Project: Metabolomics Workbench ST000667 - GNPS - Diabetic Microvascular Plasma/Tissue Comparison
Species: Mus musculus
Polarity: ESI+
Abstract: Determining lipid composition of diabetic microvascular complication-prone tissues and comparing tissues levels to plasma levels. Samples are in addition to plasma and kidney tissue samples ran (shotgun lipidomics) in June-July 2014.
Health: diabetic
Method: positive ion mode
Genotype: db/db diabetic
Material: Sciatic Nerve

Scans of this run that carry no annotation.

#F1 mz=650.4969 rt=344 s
| m/z | rel. int. |
|---|---|
| 213.160 | 50 |
| 249.184 | 28 |
| 277.182 | 111 |
| 351.215 | 901 |
| 369.222 | 43 |
| 509.467 | 27 |
| 615.462 | 29 |
| 631.482 | 54 |
| 633.467 | 999 |
| 650.491 | 494 |

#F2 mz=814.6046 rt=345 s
| m/z | rel. int. |
|---|---|
| 184.074 | 149 |
| 631.467 | 19 |
| 755.460 | 18 |
| 756.551 | 999 |
| 814.597 | 216 |

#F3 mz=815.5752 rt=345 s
| m/z | rel. int. |
|---|---|
| 184.073 | 160 |
| 185.075 | 20 |
| 632.474 | 19 |
| 756.457 | 27 |
| 756.550 | 102 |
| 757.553 | 999 |

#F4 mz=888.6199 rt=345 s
| m/z | rel. int. |
|---|---|
| 184.073 | 97 |
| 611.538 | 121 |
| 703.551 | 14 |
| 830.566 | 999 |
| 871.563 | 43 |
| 888.614 | 207 |

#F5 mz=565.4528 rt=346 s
| m/z | rel. int. |
|---|---|
| 59.062 | 54 |
| 116.971 | 29 |
| 195.037 | 233 |
| 310.993 | 64 |
| 329.004 | 97 |
| 371.055 | 999 |
| 418.331 | 36 |
| 429.372 | 60 |
| 489.397 | 163 |
| 565.454 | 141 |

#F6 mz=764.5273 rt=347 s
| m/z | rel. int. |
|---|---|
| 184.074 | 562 |
| 621.489 | 68 |
| 622.492 | 170 |
| 623.491 | 999 |
| 666.476 | 19 |
| 706.536 | 570 |
| 726.540 | 16 |
| 726.555 | 19 |
| 726.568 | 16 |

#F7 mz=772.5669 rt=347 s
| m/z | rel. int. |
|---|---|
| 264.268 | 80 |
| 313.275 | 61 |
| 386.277 | 35 |
| 387.283 | 31 |
| 545.501 | 51 |
| 592.508 | 71 |
| 599.502 | 999 |
| 610.519 | 39 |
| 754.563 | 252 |
| 755.524 | 133 |

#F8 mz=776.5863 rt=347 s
| m/z | rel. int. |
|---|---|
| 184.074 | 162 |
| 590.525 | 10 |
| 591.525 | 63 |
| 635.496 | 14 |
| 718.536 | 999 |
| 776.577 | 497 |

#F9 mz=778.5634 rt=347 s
| m/z | rel. int. |
|---|---|
| 146.981 | 107 |
| 184.073 | 250 |
| 185.075 | 39 |
| 573.487 | 181 |
| 595.467 | 775 |
| 649.522 | 74 |
| 719.459 | 999 |
| 719.533 | 40 |
| 720.538 | 314 |

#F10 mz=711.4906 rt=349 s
| m/z | rel. int. |
|---|---|
| 59.064 | 58 |
| 125.002 | 38 |
| 166.066 | 12 |
| 184.075 | 200 |
| 264.268 | 53 |
| 444.388 | 43 |
| 502.508 | 14 |
| 517.468 | 360 |
| 703.573 | 180 |
| 711.496 | 999 |

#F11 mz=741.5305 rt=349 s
| m/z | rel. int. |
|---|---|
| 184.073 | 42 |
| 546.505 | 34 |
| 547.511 | 176 |
| 598.490 | 68 |
| 599.488 | 42 |
| 600.496 | 149 |
| 682.454 | 152 |
| 725.559 | 61 |
| 726.544 | 44 |
| 741.523 | 999 |

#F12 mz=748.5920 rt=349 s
| m/z | rel. int. |
|---|---|
| 184.073 | 246 |
| 186.078 | 22 |
| 282.279 | 20 |
| 496.339 | 13 |
| 563.499 | 56 |
| 563.543 | 31 |
| 575.502 | 542 |
| 607.511 | 22 |
| 690.541 | 999 |
| 731.534 | 27 |

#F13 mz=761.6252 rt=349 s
| m/z | rel. int. |
|---|---|
| 184.074 | 309 |
| 685.563 | 16 |
| 703.571 | 999 |
| 761.622 | 142 |

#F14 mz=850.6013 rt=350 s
| m/z | rel. int. |
|---|---|
| 184.075 | 243 |
| 577.534 | 134 |
| 665.546 | 554 |
| 703.591 | 103 |
| 706.526 | 26 |
| 763.456 | 67 |
| 770.608 | 94 |
| 790.530 | 82 |
| 792.556 | 999 |
| 806.571 | 323 |

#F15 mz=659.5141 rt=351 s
| m/z | rel. int. |
|---|---|
| 59.063 | 122 |
| 358.243 | 104 |
| 376.263 | 256 |
| 394.362 | 145 |
| 471.396 | 194 |
| 529.444 | 67 |
| 583.454 | 132 |
| 601.471 | 72 |
| 642.508 | 148 |
| 659.512 | 999 |

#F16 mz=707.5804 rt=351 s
| m/z | rel. int. |
|---|---|
| 86.098 | 29 |
| 125.001 | 63 |
| 184.074 | 999 |
| 185.077 | 410 |
| 468.308 | 11 |
| 497.343 | 11 |
| 524.478 | 15 |
| 705.265 | 78 |

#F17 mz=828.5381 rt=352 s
| m/z | rel. int. |
|---|---|
| 184.074 | 157 |
| 645.477 | 684 |
| 645.498 | 348 |
| 671.502 | 78 |
| 769.474 | 999 |
| 769.538 | 74 |
| 770.541 | 194 |
| 770.572 | 259 |
| 808.550 | 76 |
| 825.906 | 77 |

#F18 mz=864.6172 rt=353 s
| m/z | rel. int. |
|---|---|
| 184.072 | 113 |
| 587.533 | 49 |
| 677.547 | 34 |
| 678.548 | 51 |
| 679.551 | 237 |
| 744.471 | 16 |
| 804.502 | 191 |
| 806.567 | 999 |
| 847.560 | 12 |
| 847.592 | 13 |

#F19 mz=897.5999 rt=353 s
| m/z | rel. int. |
|---|---|
| 184.074 | 199 |
| 637.558 | 45 |
| 703.571 | 999 |
| 897.600 | 228 |

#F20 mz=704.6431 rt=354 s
| m/z | rel. int. |
|---|---|
| 86.098 | 21 |
| 125.000 | 44 |
| 184.073 | 999 |
| 185.076 | 309 |
| 575.502 | 11 |
| 686.564 | 67 |
| 702.315 | 35 |

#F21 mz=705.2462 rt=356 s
| m/z | rel. int. |
|---|---|
| 86.100 | 22 |
| 125.002 | 40 |
| 166.063 | 11 |
| 184.075 | 999 |
| 185.079 | 160 |
| 186.080 | 12 |
| 686.577 | 19 |

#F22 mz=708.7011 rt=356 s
| m/z | rel. int. |
|---|---|
| 86.100 | 26 |
| 125.002 | 48 |
| 184.075 | 999 |
| 185.078 | 527 |
| 186.079 | 264 |
| 706.266 | 73 |

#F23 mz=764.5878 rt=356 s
| m/z | rel. int. |
|---|---|
| 184.075 | 179 |
| 577.516 | 24 |
| 578.520 | 43 |
| 579.526 | 164 |
| 623.501 | 252 |
| 706.536 | 999 |

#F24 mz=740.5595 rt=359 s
| m/z | rel. int. |
|---|---|
| 184.074 | 218 |
| 314.280 | 7 |
| 546.507 | 35 |
| 597.485 | 13 |
| 598.485 | 23 |
| 599.499 | 234 |
| 705.552 | 8 |
| 723.561 | 7 |
| 732.559 | 25 |
| 740.551 | 999 |

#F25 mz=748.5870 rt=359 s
| m/z | rel. int. |
|---|---|
| 184.074 | 291 |
| 310.318 | 11 |
| 359.256 | 20 |
| 360.262 | 13 |
| 361.270 | 20 |
| 607.502 | 41 |
| 690.533 | 30 |
| 730.555 | 21 |
| 746.191 | 17 |
| 748.583 | 999 |

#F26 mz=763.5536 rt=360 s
| m/z | rel. int. |
|---|---|
| 184.075 | 53 |
| 185.079 | 10 |
| 339.302 | 10 |
| 577.514 | 161 |
| 578.520 | 999 |
| 622.483 | 10 |
| 622.516 | 42 |
| 665.451 | 16 |
| 746.566 | 11 |
| 761.091 | 12 |

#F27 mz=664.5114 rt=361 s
| m/z | rel. int. |
|---|---|
| 263.197 | 28 |
| 273.187 | 43 |
| 291.192 | 45 |
| 365.231 | 901 |
| 383.256 | 22 |
| 391.246 | 29 |
| 523.465 | 33 |
| 645.396 | 41 |
| 647.484 | 999 |
| 664.511 | 463 |

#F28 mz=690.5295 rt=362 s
| m/z | rel. int. |
|---|---|
| 121.103 | 10 |
| 166.063 | 11 |
| 184.074 | 422 |
| 393.281 | 12 |
| 547.978 | 14 |
| 549.481 | 21 |
| 549.507 | 21 |
| 575.496 | 183 |
| 673.506 | 8 |
| 690.536 | 999 |

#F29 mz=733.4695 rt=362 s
| m/z | rel. int. |
|---|---|
| 86.099 | 37 |
| 125.001 | 74 |
| 166.063 | 11 |
| 184.074 | 999 |
| 184.962 | 18 |
| 185.077 | 319 |
| 496.337 | 10 |
| 497.342 | 12 |
| 550.489 | 11 |
| 731.200 | 80 |

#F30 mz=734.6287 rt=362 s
| m/z | rel. int. |
|---|---|
| 86.098 | 19 |
| 125.001 | 57 |
| 184.074 | 999 |
| 185.077 | 505 |
| 186.078 | 251 |
| 551.491 | 13 |
| 732.201 | 87 |

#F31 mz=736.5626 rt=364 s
| m/z | rel. int. |
|---|---|
| 124.999 | 5 |
| 184.073 | 172 |
| 185.076 | 73 |
| 186.077 | 80 |
| 187.081 | 23 |
| 734.188 | 5 |
| 736.564 | 999 |

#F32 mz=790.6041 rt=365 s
| m/z | rel. int. |
|---|---|
| 184.073 | 88 |
| 265.252 | 10 |
| 353.287 | 10 |
| 369.351 | 113 |
| 404.387 | 37 |
| 603.532 | 166 |
| 604.536 | 251 |
| 605.539 | 999 |
| 649.517 | 148 |
| 732.550 | 486 |

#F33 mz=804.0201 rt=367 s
| m/z | rel. int. |
|---|---|
| 184.073 | 646 |
| 521.344 | 115 |
| 603.535 | 338 |
| 604.539 | 999 |
| 623.609 | 258 |
| 640.623 | 180 |
| 641.627 | 195 |
| 764.564 | 350 |
| 782.565 | 152 |
| 804.015 | 158 |

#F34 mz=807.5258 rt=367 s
| m/z | rel. int. |
|---|---|
| 86.098 | 29 |
| 125.000 | 65 |
| 184.074 | 999 |
| 185.077 | 335 |
| 496.337 | 17 |
| 497.343 | 19 |
| 804.978 | 127 |

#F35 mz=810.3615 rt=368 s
| m/z | rel. int. |
|---|---|
| 125.001 | 50 |
| 184.074 | 999 |
| 185.077 | 362 |
| 186.078 | 257 |
| 187.082 | 42 |
| 207.998 | 176 |
| 603.532 | 148 |
| 625.519 | 226 |
| 723.489 | 43 |
| 807.573 | 173 |

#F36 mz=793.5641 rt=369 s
| m/z | rel. int. |
|---|---|
| 184.074 | 357 |
| 185.077 | 84 |
| 577.523 | 62 |
| 603.525 | 46 |
| 604.538 | 279 |
| 624.506 | 187 |
| 652.522 | 59 |
| 734.555 | 236 |
| 735.561 | 999 |
| 780.543 | 66 |

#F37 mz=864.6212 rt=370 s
| m/z | rel. int. |
|---|---|
| 184.073 | 108 |
| 679.563 | 433 |
| 723.531 | 185 |
| 806.566 | 999 |

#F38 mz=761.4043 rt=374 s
| m/z | rel. int. |
|---|---|
| 86.098 | 19 |
| 124.999 | 39 |
| 184.072 | 999 |
| 185.076 | 328 |
| 186.076 | 193 |
| 721.559 | 33 |
| 722.562 | 15 |
| 746.557 | 21 |
| 758.561 | 16 |
| 759.122 | 18 |

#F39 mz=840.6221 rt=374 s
| m/z | rel. int. |
|---|---|
| 184.073 | 136 |
| 655.555 | 47 |
| 699.532 | 19 |
| 782.566 | 999 |
| 840.611 | 176 |

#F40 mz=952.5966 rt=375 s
| m/z | rel. int. |
|---|---|
| 184.072 | 105 |
| 758.566 | 999 |
| 952.592 | 214 |

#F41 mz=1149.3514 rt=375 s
| m/z | rel. int. |
|---|---|
| 184.073 | 85 |
| 623.499 | 26 |
| 732.555 | 26 |
| 758.564 | 999 |
| 759.571 | 152 |
| 760.566 | 47 |
| 780.547 | 194 |
| 781.549 | 178 |
| 782.563 | 420 |
| 808.589 | 24 |

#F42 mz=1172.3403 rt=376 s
| m/z | rel. int. |
|---|---|
| 623.499 | 235 |
| 758.568 | 999 |
| 759.566 | 777 |
| 764.513 | 240 |
| 781.554 | 238 |
| 782.569 | 187 |
| 804.544 | 406 |
| 805.536 | 167 |
| 808.578 | 407 |
| 809.580 | 288 |

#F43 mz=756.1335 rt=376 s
| m/z | rel. int. |
|---|---|
| 184.073 | 999 |
| 185.078 | 62 |
| 388.282 | 116 |
| 561.518 | 85 |
| 572.466 | 156 |
| 694.505 | 103 |
| 696.452 | 129 |
| 732.555 | 62 |
| 733.562 | 115 |
| 734.555 | 71 |

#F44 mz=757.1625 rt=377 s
| m/z | rel. int. |
|---|---|
| 184.073 | 999 |
| 337.265 | 121 |
| 571.484 | 157 |
| 623.503 | 219 |
| 695.458 | 174 |
| 732.555 | 787 |
| 733.551 | 386 |
| 754.517 | 211 |
| 754.544 | 209 |
| 755.537 | 314 |

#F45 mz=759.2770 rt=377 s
| m/z | rel. int. |
|---|---|
| 86.098 | 28 |
| 125.000 | 57 |
| 184.074 | 999 |
| 185.076 | 56 |
| 496.335 | 12 |
| 756.130 | 14 |

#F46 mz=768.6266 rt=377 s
| m/z | rel. int. |
|---|---|
| 184.074 | 999 |
| 599.504 | 224 |
| 625.513 | 321 |
| 626.512 | 233 |
| 627.518 | 996 |
| 750.586 | 84 |
| 758.562 | 167 |
| 759.573 | 363 |
| 760.574 | 258 |
| 761.584 | 104 |

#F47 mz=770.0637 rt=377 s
| m/z | rel. int. |
|---|---|
| 184.073 | 795 |
| 185.074 | 75 |
| 573.497 | 75 |
| 597.479 | 74 |
| 600.503 | 118 |
| 623.502 | 266 |
| 628.526 | 110 |
| 758.569 | 999 |
| 759.567 | 310 |
| 764.516 | 363 |

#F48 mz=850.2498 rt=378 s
| m/z | rel. int. |
|---|---|
| 267.000 | 96 |
| 281.051 | 104 |
| 341.018 | 125 |
| 355.071 | 508 |
| 371.100 | 288 |
| 429.085 | 178 |
| 445.120 | 239 |
| 576.510 | 251 |
| 815.208 | 174 |
| 850.247 | 999 |

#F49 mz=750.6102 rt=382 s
| m/z | rel. int. |
|---|---|
| 184.072 | 373 |
| 185.075 | 113 |
| 361.272 | 458 |
| 362.275 | 754 |
| 363.278 | 531 |
| 388.259 | 289 |
| 389.262 | 512 |
| 390.267 | 247 |
| 609.513 | 999 |
| 692.558 | 428 |

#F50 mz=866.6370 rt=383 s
| m/z | rel. int. |
|---|---|
| 184.071 | 123 |
| 589.549 | 17 |
| 681.571 | 70 |
| 808.580 | 999 |
| 866.625 | 233 |

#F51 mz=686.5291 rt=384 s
| m/z | rel. int. |
|---|---|
| 278.284 | 45 |
| 297.242 | 63 |
| 299.258 | 300 |
| 311.258 | 999 |
| 325.274 | 48 |
| 376.261 | 444 |
| 388.260 | 129 |
| 523.470 | 77 |
| 545.488 | 369 |
| 668.504 | 68 |

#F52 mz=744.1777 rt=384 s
| m/z | rel. int. |
|---|---|
| 184.073 | 902 |
| 262.252 | 233 |
| 546.521 | 302 |
| 564.535 | 180 |
| 600.502 | 298 |
| 601.505 | 174 |
| 602.510 | 998 |
| 603.533 | 999 |
| 708.578 | 675 |
| 726.583 | 492 |

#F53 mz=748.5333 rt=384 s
| m/z | rel. int. |
|---|---|
| 184.073 | 987 |
| 185.076 | 297 |
| 186.077 | 127 |
| 359.258 | 395 |
| 361.273 | 999 |
| 388.260 | 653 |
| 390.276 | 255 |
| 484.278 | 109 |
| 607.507 | 622 |
| 730.512 | 67 |

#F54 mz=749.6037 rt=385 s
| m/z | rel. int. |
|---|---|
| 184.073 | 582 |
| 185.076 | 236 |
| 359.258 | 391 |
| 360.260 | 410 |
| 361.273 | 796 |
| 362.276 | 867 |
| 388.260 | 551 |
| 389.263 | 463 |
| 390.276 | 238 |
| 608.509 | 999 |

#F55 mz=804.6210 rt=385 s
| m/z | rel. int. |
|---|---|
| 184.073 | 158 |
| 649.517 | 13 |
| 746.566 | 999 |
| 804.613 | 277 |

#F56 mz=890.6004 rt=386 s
| m/z | rel. int. |
|---|---|
| 586.528 | 17 |
| 587.533 | 62 |
| 613.552 | 216 |
| 630.543 | 18 |
| 705.577 | 906 |
| 806.557 | 24 |
| 832.583 | 55 |
| 872.595 | 24 |
| 873.584 | 76 |
| 890.589 | 999 |

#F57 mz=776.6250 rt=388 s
| m/z | rel. int. |
|---|---|
| 184.074 | 184 |
| 387.289 | 24 |
| 388.292 | 55 |
| 389.265 | 13 |
| 389.295 | 34 |
| 591.533 | 111 |
| 635.536 | 88 |
| 718.573 | 999 |
| 776.617 | 128 |

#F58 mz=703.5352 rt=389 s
| m/z | rel. int. |
|---|---|
| 184.074 | 260 |
| 285.246 | 81 |
| 313.271 | 107 |
| 419.266 | 72 |
| 522.530 | 138 |
| 523.471 | 198 |
| 523.529 | 750 |
| 540.532 | 340 |
| 541.537 | 999 |
| 577.505 | 115 |

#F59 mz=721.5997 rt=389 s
| m/z | rel. int. |
|---|---|
| 184.072 | 37 |
| 285.242 | 328 |
| 286.246 | 247 |
| 313.274 | 345 |
| 314.277 | 305 |
| 523.470 | 227 |
| 524.474 | 999 |
| 541.481 | 55 |
| 542.485 | 229 |
| 704.536 | 39 |

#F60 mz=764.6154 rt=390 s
| m/z | rel. int. |
|---|---|
| 164.008 | 16 |
| 184.073 | 193 |
| 262.253 | 14 |
| 601.536 | 18 |
| 623.501 | 306 |
| 705.481 | 18 |
| 721.472 | 65 |
| 734.554 | 18 |
| 747.591 | 14 |
| 764.610 | 999 |
